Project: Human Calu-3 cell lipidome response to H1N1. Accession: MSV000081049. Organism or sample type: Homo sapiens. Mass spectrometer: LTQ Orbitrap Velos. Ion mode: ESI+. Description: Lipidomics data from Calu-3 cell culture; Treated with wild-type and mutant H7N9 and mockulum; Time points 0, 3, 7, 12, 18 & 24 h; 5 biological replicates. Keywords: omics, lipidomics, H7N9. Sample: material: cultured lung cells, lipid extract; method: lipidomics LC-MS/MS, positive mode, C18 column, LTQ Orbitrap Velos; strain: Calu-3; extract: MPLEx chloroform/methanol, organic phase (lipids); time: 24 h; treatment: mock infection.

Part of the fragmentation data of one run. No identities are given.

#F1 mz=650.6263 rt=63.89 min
249.0949: 1%
266.2916: 3%
283.2510: 2%
286.3518: 1%
293.2568: 3%
294.2388: 1%
306.3466: 1%
308.3218: 1%
312.3371: 2%
339.1631: 3%
340.3698: 4%
342.2943: 2%
365.4189: 1%
366.4223: 2%
367.3967: 7%
368.3200: 8%
384.4239: 2%
393.3041: 2%
540.5422: 4%
558.5180: 29%
576.6882: 12%
592.3277: 2%
606.4280: 2%
611.5562: 2%
614.6862: 5%
618.3455: 2%
632.5850: 100%
633.6544: 4%

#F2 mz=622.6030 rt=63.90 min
159.0670: 12%
169.1465: 15%
184.0746: 32%
214.2451: 12%
239.0904: 22%
255.2179: 16%
282.2433: 15%
313.2810: 18%
337.2916: 23%
339.2996: 14%
370.0987: 18%
375.1398: 10%
387.2029: 22%
433.2664: 18%
442.4122: 13%
476.9525: 16%
495.0237: 11%
510.2332: 24%
527.9014: 15%
528.5057: 25%
530.7078: 11%
535.0935: 16%
564.7637: 10%
566.3759: 24%
593.2390: 19%
604.6315: 100%
605.3322: 40%
613.8921: 33%

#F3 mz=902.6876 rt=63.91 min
184.0774: 100%
336.9474: 1%
367.2362: 1%
465.2177: 1%
493.4591: 2%
494.6595: 2%
495.3169: 1%
550.5211: 3%
573.7062: 1%
591.7855: 2%
592.5558: 9%
593.4390: 1%
599.6345: 1%
620.6559: 2%
646.6025: 2%
659.6877: 2%
683.7465: 2%
719.9418: 5%
734.8916: 2%
761.7435: 30%
841.2184: 2%
842.6516: 18%
843.6770: 14%
844.4344: 3%
859.6429: 4%
884.0045: 3%
884.7698: 11%
885.6132: 1%

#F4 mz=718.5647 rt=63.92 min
161.0850: 5%
184.0462: 100%
265.3215: 6%
271.2131: 9%
293.8752: 10%
393.2833: 10%
461.0573: 8%
478.4965: 10%
490.4767: 10%
663.3306: 7%
675.5510: 26%
687.7146: 10%
691.4067: 8%
699.6931: 34%
700.8400: 16%
701.4636: 9%
711.2762: 7%
713.1371: 6%

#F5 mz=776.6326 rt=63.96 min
183.9840: 100%
184.9764: 26%
185.9819: 11%
392.3506: 3%
591.5573: 29%
593.6575: 1%
635.6835: 9%
652.6550: 3%
733.6842: 1%
758.6434: 2%

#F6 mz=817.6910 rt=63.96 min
183.9776: 100%
184.9666: 20%
186.0497: 6%
632.6619: 3%
758.6321: 2%
799.7690: 17%

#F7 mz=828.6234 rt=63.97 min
183.9947: 79%
184.9913: 13%
186.0779: 4%
513.3926: 2%
546.6270: 1%
562.3840: 2%
572.2526: 1%
576.4052: 1%
646.6441: 1%
687.6522: 100%
688.5120: 2%
769.5764: 3%
785.6301: 2%
810.4806: 3%
819.3700: 1%

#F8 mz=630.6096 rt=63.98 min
93.0688: 2%
95.0844: 15%
97.1000: 7%
107.0842: 2%
109.0998: 10%
111.1156: 3%
121.0996: 7%
123.1153: 5%
135.1150: 6%
137.1308: 3%
149.1306: 4%
151.1458: 2%
163.1465: 2%
175.1460: 1%
189.1609: 1%
203.1768: 2%
247.2384: 1%
252.2652: 13%
253.2686: 9%
264.2650: 100%
265.2684: 75%
269.2230: 2%
282.2752: 19%
283.2786: 16%
287.2328: 5%
291.2645: 4%
293.2798: 2%
613.6030: 3%

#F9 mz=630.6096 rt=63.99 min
189.1479: 1%
264.2599: 34%
265.2326: 30%
266.1292: 1%
273.2369: 2%
282.3288: 5%
283.3313: 4%
287.2413: 4%
291.2482: 4%
293.3572: 5%
301.2552: 1%
321.2669: 2%
341.3221: 6%
347.2565: 5%
349.1392: 2%
363.3856: 2%
391.4003: 2%
409.3741: 1%
539.6491: 1%
557.6431: 4%
601.6826: 11%
613.6720: 100%
614.8063: 1%

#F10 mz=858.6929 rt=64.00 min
184.0591: 85%
185.1477: 15%
377.4268: 13%
402.9391: 8%
464.4941: 20%
490.5518: 9%
492.4294: 20%
508.3771: 7%
545.0539: 8%
553.7552: 18%
594.3358: 32%
607.3116: 9%
640.7008: 9%
663.8284: 12%
673.5092: 14%
695.4514: 17%
696.7120: 10%
704.8667: 13%
712.7295: 7%
718.8750: 8%
735.5262: 19%
741.7068: 25%
800.8818: 13%
812.3926: 7%
815.6127: 100%
817.1251: 9%
840.0582: 42%
840.9000: 15%

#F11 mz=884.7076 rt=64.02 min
184.0499: 33%
396.7126: 55%
455.6766: 20%
503.4617: 40%
506.6821: 27%
531.5833: 25%
544.4380: 37%
545.4153: 54%
561.2395: 21%
567.9877: 23%
588.2686: 40%
600.7780: 21%
602.4550: 79%
603.3820: 81%
616.3668: 41%
645.5927: 22%
687.7651: 23%
701.7001: 42%
705.0269: 34%
723.5049: 29%
758.1915: 64%
773.8932: 20%
781.2146: 43%
802.6874: 45%
840.6847: 59%
841.9033: 32%
849.9884: 30%
866.5116: 100%

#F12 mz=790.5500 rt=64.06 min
159.2016: 28%
184.0374: 53%
185.0398: 37%
225.1833: 13%
266.9260: 12%
320.0974: 12%
341.8980: 12%
345.0221: 10%
350.3547: 31%
374.0079: 27%
430.8348: 11%
465.2944: 11%
499.3992: 10%
502.7979: 10%
568.2375: 12%
579.5396: 19%
644.8218: 100%
651.3294: 12%
654.6261: 15%
666.6578: 64%
671.2189: 13%
689.0388: 16%
697.8159: 13%
720.0941: 30%
725.3162: 9%
747.8230: 17%
749.0521: 20%
775.8593: 26%

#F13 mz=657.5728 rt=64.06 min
95.0844: 10%
105.0687: 5%
109.0998: 9%
121.0996: 10%
123.1152: 5%
131.0838: 8%
133.0995: 8%
135.1150: 7%
145.0991: 8%
147.1149: 5%
159.1146: 9%
161.1301: 7%
173.1301: 10%
175.1458: 7%
187.1455: 9%
189.1612: 5%
199.1451: 5%
201.1609: 20%
203.1765: 6%
213.1605: 6%
215.1764: 19%
229.1916: 6%
295.2379: 20%
313.2484: 100%
331.2585: 11%
387.2846: 27%
389.2991: 5%
657.5711: 58%

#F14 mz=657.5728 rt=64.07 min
175.0752: 3%
187.1230: 2%
201.1466: 6%
203.2021: 3%
215.1063: 9%
227.1855: 3%
229.1574: 4%
265.2131: 2%
285.2551: 2%
291.3525: 3%
295.2544: 17%
297.1695: 3%
313.2116: 50%
315.2451: 3%
331.3922: 7%
339.4185: 3%
341.2589: 4%
369.3151: 6%
371.3396: 3%
375.3500: 3%
387.2983: 57%
389.2674: 77%
417.3545: 4%
565.5099: 6%
575.6443: 2%
583.6140: 5%
601.6864: 5%
639.6127: 100%

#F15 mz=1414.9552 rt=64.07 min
617.2039: 22%
662.4648: 24%
666.7617: 81%
693.8447: 53%
716.7104: 30%
785.1576: 54%
852.8895: 25%
934.3759: 18%
981.8126: 46%
1020.8372: 31%
1022.3544: 28%
1079.4178: 25%
1086.7574: 57%
1098.9399: 22%
1114.2726: 42%
1168.9154: 23%
1187.7576: 24%
1283.7695: 40%
1289.7072: 20%
1297.0831: 57%
1311.1934: 20%
1341.8282: 54%
1353.1085: 30%
1354.7028: 100%
1376.4188: 28%
1378.4280: 63%
1396.2776: 61%
1397.1772: 65%

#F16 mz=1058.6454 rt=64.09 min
431.3192: 14%
432.3291: 30%
478.6964: 10%
566.2963: 20%
581.3928: 13%
582.4767: 10%
644.5838: 11%
653.5142: 13%
667.3510: 11%
708.5039: 12%
724.4659: 9%
749.6200: 15%
751.6066: 15%
793.4763: 9%
862.8689: 14%
864.3275: 11%
872.2751: 9%
935.7511: 15%
964.4629: 10%
983.7856: 9%
998.6071: 12%
999.8033: 37%
1002.6238: 20%
1020.7869: 51%
1022.6825: 100%
1023.9814: 9%
1040.8680: 67%
1041.8029: 19%

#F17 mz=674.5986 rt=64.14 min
137.0192: 12%
152.1541: 14%
175.1571: 16%
188.2217: 17%
275.0990: 15%
308.3559: 28%
335.3164: 30%
391.4218: 40%
409.7231: 11%
457.5289: 18%
471.2864: 100%
518.1827: 17%
523.2933: 40%
528.5104: 13%
574.5293: 18%
576.2589: 17%
580.9501: 11%
596.8247: 19%
614.4408: 79%
619.1762: 89%
632.8798: 22%
643.2927: 33%
651.3940: 22%
655.0636: 23%
657.8636: 38%
662.3262: 36%
670.2832: 84%
671.2747: 40%

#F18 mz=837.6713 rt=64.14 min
95.0842: 1%
104.1056: 2%
124.9981: 6%
146.9797: 45%
147.9834: 2%
184.0706: 100%
207.9944: 1%
264.2653: 2%
392.3842: 1%
393.3871: 2%
614.6147: 1%
615.6189: 7%
633.6360: 1%
654.6047: 12%
655.6097: 88%
779.5999: 6%

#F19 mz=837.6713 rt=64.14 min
184.0714: 3%
646.6700: 1%
655.7672: 5%
658.7272: 13%
660.6174: 1%
676.7690: 5%
778.7097: 8%
779.6747: 100%
780.6663: 2%

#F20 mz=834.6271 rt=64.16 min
91.0531: 10%
93.0687: 11%
95.0843: 13%
105.0683: 10%
107.0841: 8%
109.0997: 8%
117.0684: 7%
119.0839: 16%
121.0994: 12%
129.0529: 13%
131.0839: 7%
133.0993: 13%
135.1146: 6%
145.0991: 6%
146.9796: 10%
147.1147: 8%
161.1299: 5%
171.1144: 5%
184.0705: 88%
185.0740: 10%
203.1762: 23%
269.2224: 10%
361.2687: 100%
376.3885: 27%
387.2838: 28%
448.3495: 5%
474.3634: 44%
747.4797: 7%

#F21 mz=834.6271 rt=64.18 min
183.9931: 6%
278.2648: 2%
345.2284: 2%
361.2986: 12%
387.3453: 2%
446.3581: 3%
448.4235: 15%
465.5364: 2%
473.5128: 2%
474.4663: 100%
475.8758: 2%
478.3990: 2%
510.2709: 2%
548.2872: 2%
569.3792: 5%
578.8193: 2%
582.8922: 2%
604.8152: 2%
632.6613: 2%
651.5859: 5%
654.6844: 23%
747.6239: 9%
775.5317: 13%
776.8195: 3%
795.7057: 3%
812.5844: 4%
816.7786: 16%
817.4736: 3%

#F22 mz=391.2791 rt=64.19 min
127.1263: 2%
148.9526: 11%
151.0893: 1%
167.0243: 2%
177.0602: 3%
185.0410: 2%
203.9108: 2%
213.1542: 2%
234.8598: 2%
251.1209: 3%
261.2437: 2%
273.2739: 1%
279.1301: 9%
289.1532: 3%
294.3381: 100%
299.3215: 8%
311.3018: 1%
313.1317: 2%
315.2174: 10%
317.3791: 4%
331.2654: 2%
335.3565: 1%
347.2091: 2%
357.1992: 1%
363.4428: 2%
373.4334: 12%

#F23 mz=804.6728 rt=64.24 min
184.0272: 100%
185.0754: 28%
186.0862: 13%
521.5607: 1%
605.6284: 1%
619.7793: 2%
661.7448: 7%
662.7161: 6%
663.7601: 55%
664.9143: 1%
670.5776: 1%
680.7834: 14%
745.5811: 2%
749.3358: 1%
761.7131: 2%
786.8066: 2%

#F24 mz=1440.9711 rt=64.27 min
485.5525: 25%
667.6781: 40%
692.7816: 35%
693.8251: 47%
706.7974: 53%
718.8928: 31%
720.7576: 100%
721.8271: 98%
735.8391: 35%
748.7037: 46%
774.6653: 32%
818.5339: 44%
838.6526: 33%
840.6947: 30%
853.4589: 38%
865.4550: 32%
869.4781: 36%
878.5864: 50%
882.0283: 47%
931.9106: 39%
1081.0537: 35%
1129.3706: 44%
1184.7976: 40%
1299.9470: 77%
1354.0197: 26%
1396.4017: 31%
1422.7250: 82%
1424.2396: 51%

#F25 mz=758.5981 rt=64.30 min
184.0730: 100%
253.1464: 10%
276.8773: 4%
320.8370: 7%
362.6710: 6%
367.3004: 15%
392.4316: 27%
448.4583: 22%
465.4900: 7%
541.1050: 18%
641.8751: 42%
699.5792: 37%

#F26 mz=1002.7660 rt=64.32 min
394.7495: 9%
426.1408: 10%
483.4521: 10%
490.5540: 9%
491.4184: 18%
541.2852: 10%
546.4637: 19%
572.2648: 18%
574.6807: 12%
656.6189: 11%
659.9163: 10%
660.5269: 8%
678.0056: 9%
749.5403: 9%
770.5531: 12%
814.5062: 14%
822.7371: 9%
843.9333: 10%
931.0530: 11%
939.0521: 13%
942.8444: 46%
944.7074: 24%
959.9343: 46%
962.6470: 10%
974.2240: 14%
983.4249: 12%
985.0586: 100%
988.2152: 10%

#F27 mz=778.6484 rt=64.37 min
104.1057: 1%
124.9982: 3%
146.9797: 7%
184.0706: 100%
185.0742: 24%
186.0749: 10%
614.6147: 1%
654.6061: 30%

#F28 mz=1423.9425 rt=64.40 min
547.5156: 40%
549.6403: 11%
573.6150: 16%
574.4500: 29%
708.8913: 33%
734.0323: 17%
791.6251: 12%
816.6639: 19%
849.5865: 54%
850.5353: 37%
851.3596: 20%
875.3789: 38%
877.6678: 39%
901.7722: 12%
1039.6860: 14%
1074.2635: 11%
1084.9292: 15%
1129.9459: 15%
1161.7157: 45%
1253.3802: 13%
1279.8346: 27%
1295.4899: 25%
1342.0060: 15%
1365.1295: 29%
1391.6478: 16%
1392.3130: 15%
1394.1896: 35%
1406.0103: 100%

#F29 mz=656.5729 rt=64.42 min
95.0844: 15%
97.1001: 2%
109.0998: 14%
123.1153: 4%
137.1308: 1%
155.1407: 3%
165.1615: 3%
183.1716: 18%
211.2029: 2%
257.2081: 1%
262.2492: 6%
264.2643: 2%
290.2799: 4%
308.2902: 1%
383.3102: 1%
411.3410: 20%
439.3721: 100%
467.4023: 16%
495.4364: 2%

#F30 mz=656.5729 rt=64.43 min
205.9405: 5%
215.1505: 4%
273.2194: 7%
284.1988: 4%
290.3177: 12%
301.3375: 7%
302.2213: 3%
317.7256: 13%
330.1431: 3%
332.2384: 6%
369.4492: 4%
381.3581: 3%
411.3404: 44%
437.4875: 5%
439.3755: 100%
466.2609: 7%
467.6866: 23%
495.4376: 3%
511.4542: 4%
523.3633: 5%
538.3550: 3%
546.8143: 9%
564.6103: 36%
582.5700: 4%
620.6679: 7%
626.6363: 7%
638.8546: 62%
645.0024: 5%

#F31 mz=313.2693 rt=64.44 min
91.0527: 1%
95.0843: 15%
97.1000: 5%
103.0742: 3%
109.0998: 12%
111.1155: 2%
117.0894: 1%
123.1152: 6%
125.1304: 1%
129.0525: 1%
135.1149: 1%
137.1305: 3%
151.1461: 1%
159.1363: 1%
165.1608: 1%
221.2243: 1%
239.2333: 5%
257.2438: 13%
313.2694: 100%

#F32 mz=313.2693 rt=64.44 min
75.0160: 3%
81.0888: 10%
83.0655: 7%
95.1229: 33%
97.1312: 17%
99.1128: 4%
103.1071: 5%
109.0592: 25%
123.1299: 25%
125.0107: 4%
137.0543: 8%
155.1616: 3%
179.1445: 6%
191.2153: 3%
194.0156: 2%
221.2667: 8%
239.2909: 100%
257.1976: 92%
258.0309: 11%
275.7388: 3%

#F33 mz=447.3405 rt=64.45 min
110.0461: 3%
149.0213: 100%
184.0728: 4%
222.8656: 3%
315.2184: 3%
349.3605: 23%
404.7523: 4%
423.7056: 3%
429.6731: 3%

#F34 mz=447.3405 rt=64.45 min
184.1541: 24%
213.0966: 6%
287.3423: 5%
308.9636: 4%
347.6756: 9%
349.3141: 38%
350.3650: 100%
387.8082: 21%
390.7276: 4%

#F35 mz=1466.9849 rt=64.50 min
707.6884: 15%
718.7391: 57%
720.7260: 93%
721.7533: 41%
734.7943: 16%
735.7751: 15%
746.6705: 100%
747.7728: 25%
748.6327: 32%
761.0181: 16%
774.7521: 18%
775.7745: 57%
776.8810: 12%
799.7089: 18%
803.7786: 12%
816.4330: 15%
822.5697: 21%
864.8335: 14%
872.7302: 18%
875.7700: 23%
929.9817: 23%
1056.9286: 25%
1080.7435: 13%
1102.1406: 15%
1184.7375: 14%
1408.4276: 43%
1430.3652: 24%
1448.3428: 46%

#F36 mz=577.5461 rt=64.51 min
93.0686: 7%
95.0843: 43%
97.1000: 100%
107.0842: 7%
109.0997: 29%
111.1153: 38%
121.0996: 15%
123.1151: 11%
125.0942: 1%
125.1307: 6%
135.1149: 11%
137.1312: 3%
149.1305: 5%
151.1465: 2%
163.1460: 2%
165.1623: 2%
177.1597: 2%
184.0697: 2%
239.2330: 2%
257.2445: 1%
265.2494: 1%
297.2750: 2%
351.9135: 1%
369.8723: 1%
531.8022: 1%
541.4343: 1%
550.6024: 1%
571.6556: 1%

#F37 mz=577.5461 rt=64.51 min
127.0448: 24%
137.1831: 84%
149.1916: 97%
226.9668: 22%
247.2616: 92%
256.0897: 13%
265.2787: 82%
266.8148: 42%
312.1785: 39%
313.3720: 21%
321.3722: 100%
322.2115: 39%
339.3643: 62%
354.0918: 19%
405.4641: 60%
410.1046: 15%
454.1830: 83%
484.2569: 20%
515.1946: 20%
559.7063: 58%
568.0997: 30%

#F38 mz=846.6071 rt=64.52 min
184.1675: 100%
343.4016: 24%
416.3220: 16%
478.0484: 36%
479.2759: 13%
497.5079: 13%
507.4817: 14%
509.3905: 23%
531.6918: 48%
562.4521: 11%
564.5667: 21%
590.5540: 33%
594.3154: 14%
614.8979: 14%
637.3954: 23%
661.5999: 51%
662.8052: 12%
687.1425: 42%
723.6022: 37%
748.7484: 47%
787.7686: 85%
793.3921: 11%
803.6556: 83%
810.7388: 17%
814.6154: 12%
817.6763: 42%
818.5586: 18%
829.2393: 54%

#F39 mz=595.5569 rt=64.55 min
95.0843: 49%
97.1000: 100%
104.1059: 14%
109.0997: 30%
111.1153: 52%
121.0995: 8%
123.1151: 21%
125.1308: 13%
137.1303: 7%
149.1300: 6%
151.0851: 4%
184.0716: 5%
228.9927: 4%
239.2330: 32%
257.2437: 14%
263.8251: 5%
310.3052: 12%
311.3094: 20%
313.2693: 60%
316.8995: 22%
328.3340: 7%
339.2863: 8%
348.8896: 4%
353.3000: 10%
387.2901: 4%
400.9909: 46%
467.4589: 4%
577.5669: 6%

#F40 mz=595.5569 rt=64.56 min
157.0044: 35%
194.1096: 46%
200.1421: 30%
209.0117: 66%
265.0480: 61%
324.9575: 35%
342.9224: 87%
416.2028: 18%
422.9321: 46%
435.4361: 21%
469.2951: 59%
476.8215: 21%
483.4143: 29%
495.5017: 67%
524.2764: 26%
540.0474: 68%
543.8494: 35%
550.9479: 24%
555.0316: 45%
569.2499: 22%
577.3333: 100%
580.3648: 82%
586.8456: 40%
591.5045: 16%

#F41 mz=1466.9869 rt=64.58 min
599.8424: 14%
617.5005: 16%
666.8149: 18%
692.6372: 31%
720.5399: 59%
721.7009: 31%
747.7626: 16%
748.7217: 100%
749.6024: 35%
763.7765: 16%
776.1904: 17%
776.8196: 20%
807.6910: 11%
843.8326: 13%
851.4352: 20%
852.4752: 18%
858.4473: 11%
865.5001: 11%
868.7926: 20%
869.5120: 19%
870.5175: 26%
877.5288: 26%
878.4873: 17%
892.4690: 11%
895.4886: 32%
896.3867: 50%
1450.2922: 14%
1451.0942: 13%

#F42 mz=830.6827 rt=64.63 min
184.0041: 100%
184.9890: 22%
186.0051: 9%
566.5478: 1%
645.6868: 1%
647.7629: 1%
687.6343: 1%
688.7252: 3%
689.6521: 29%
690.4919: 2%
771.7415: 2%
787.5415: 1%
812.7179: 2%

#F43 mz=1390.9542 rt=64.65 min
402.7975: 13%
612.6008: 17%
652.0341: 15%
677.8918: 24%
796.5516: 14%
839.5303: 22%
856.8606: 32%
983.1636: 34%
987.2751: 36%
1012.5278: 23%
1094.9568: 54%
1121.5392: 22%
1134.3823: 24%
1186.9764: 16%
1208.2610: 31%
1261.0662: 67%
1272.9249: 24%
1288.7908: 23%
1326.4983: 22%
1328.9722: 45%
1330.3857: 37%
1339.7374: 56%
1353.8439: 46%
1361.3795: 18%
1372.3781: 100%
1373.1923: 79%
1374.2264: 44%
1382.4044: 35%

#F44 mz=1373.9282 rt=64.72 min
390.0080: 31%
574.4590: 63%
596.3472: 25%
599.5356: 36%
677.9824: 48%
694.1981: 36%
766.7752: 48%
768.6078: 31%
798.6370: 46%
825.9613: 57%
837.8129: 32%
845.7024: 48%
865.7148: 44%
868.7667: 42%
878.5758: 38%
919.2408: 45%
987.8950: 51%
1025.0657: 27%
1055.7134: 37%
1062.3826: 26%
1119.9158: 32%
1167.9041: 69%
1212.2491: 44%
1322.4664: 67%
1325.7391: 25%
1355.6272: 63%
1356.4845: 100%
1357.1738: 40%

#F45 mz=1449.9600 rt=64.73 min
572.4028: 9%
573.6682: 12%
574.6846: 12%
575.5506: 24%
576.6361: 19%
599.6364: 18%
601.5933: 40%
746.6273: 10%
748.6363: 8%
815.7646: 10%
824.7040: 7%
826.4247: 8%
831.7201: 7%
833.3885: 8%
847.4253: 35%
848.6936: 59%
849.6614: 51%
850.6609: 32%
851.6868: 12%
857.4569: 13%
874.4954: 40%
875.5767: 100%
876.6013: 63%
877.5944: 39%
1010.7913: 8%
1169.8838: 11%
1418.8409: 13%
1431.7556: 9%

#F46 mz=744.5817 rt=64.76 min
174.9198: 7%
184.0624: 25%
190.0188: 13%
293.0407: 15%
420.2596: 24%
436.9360: 16%
454.8199: 11%
542.2849: 6%
555.8354: 7%
589.5104: 9%
641.9723: 8%
654.8453: 14%
658.7130: 6%
660.4362: 5%
684.4388: 15%
685.6343: 100%
695.5267: 10%
698.8783: 7%
725.7312: 33%
726.6646: 21%
727.7728: 16%
728.9871: 7%
733.0192: 14%
738.4723: 36%

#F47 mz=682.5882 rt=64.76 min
93.0688: 3%
95.0844: 26%
97.0999: 10%
107.0841: 3%
109.0998: 28%
111.1153: 6%
121.0995: 10%
123.1153: 10%
127.1101: 31%
135.1150: 11%
137.1306: 7%
149.1304: 4%
155.1411: 8%
183.1715: 11%
201.1455: 3%
211.2027: 8%
219.2076: 4%
237.2180: 13%
247.2383: 3%
265.2487: 12%
383.3103: 68%
409.3252: 7%
411.3413: 70%
437.3562: 64%
439.3722: 10%
465.3872: 49%
493.4183: 27%
521.4484: 100%

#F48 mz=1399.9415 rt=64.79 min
423.4188: 48%
525.5541: 25%
548.6085: 79%
551.7143: 31%
573.8011: 27%
576.7126: 58%
603.6664: 31%
795.7362: 27%
822.4039: 24%
823.6234: 22%
828.8213: 27%
847.4963: 46%
849.5828: 20%
850.4769: 30%
851.6383: 100%
852.6450: 23%
876.9026: 24%
918.1537: 39%
1108.4819: 25%
1227.7573: 20%
1259.0770: 33%
1356.4716: 21%
1364.6371: 23%
1367.3734: 62%
1381.2614: 19%
1382.1616: 83%
1384.0203: 45%
1393.0726: 39%

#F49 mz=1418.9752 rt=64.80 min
360.2747: 21%
575.5844: 33%
602.8732: 32%
682.2982: 21%
711.6271: 23%
791.5833: 25%
795.8527: 29%
800.6895: 49%
803.8413: 23%
817.6213: 24%
825.4308: 21%
828.3544: 38%
843.4364: 29%
844.6732: 21%
854.7336: 22%
869.5562: 32%
871.4818: 31%
872.6508: 100%
879.6448: 33%
880.6152: 24%
898.8230: 36%
1066.8812: 28%
1072.8004: 22%
1260.7267: 25%
1387.1160: 41%
1400.3209: 66%
1401.2347: 64%
1405.5044: 31%

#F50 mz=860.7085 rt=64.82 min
184.0240: 12%
474.2737: 18%
476.6962: 8%
484.4041: 10%
492.6718: 15%
494.7537: 7%
534.9136: 17%
538.4122: 14%
544.6951: 14%
574.5980: 8%
575.5230: 13%
578.4319: 29%
580.8976: 14%
670.8658: 15%
690.9220: 11%
693.4520: 16%
719.6617: 15%
725.1982: 29%
737.8007: 41%
773.6445: 27%
774.8990: 12%
799.6820: 21%
801.5288: 67%
817.6748: 100%
819.6337: 12%
842.1565: 17%
842.7666: 7%
843.7266: 9%

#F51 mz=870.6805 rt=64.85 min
184.0920: 100%
297.1521: 3%
306.1797: 5%
354.3398: 3%
425.7036: 3%
486.2250: 11%
490.5838: 3%
504.4699: 9%
528.0045: 3%
533.3579: 8%
545.3486: 10%
546.3533: 6%
566.3258: 6%
575.6062: 8%
598.2330: 3%
607.3119: 7%
609.4920: 8%
613.4131: 3%
614.5115: 12%
662.7312: 5%
746.6458: 4%
747.6462: 8%
783.5470: 3%
798.7872: 4%
827.7965: 6%
845.2217: 9%
852.0409: 18%
852.7711: 7%
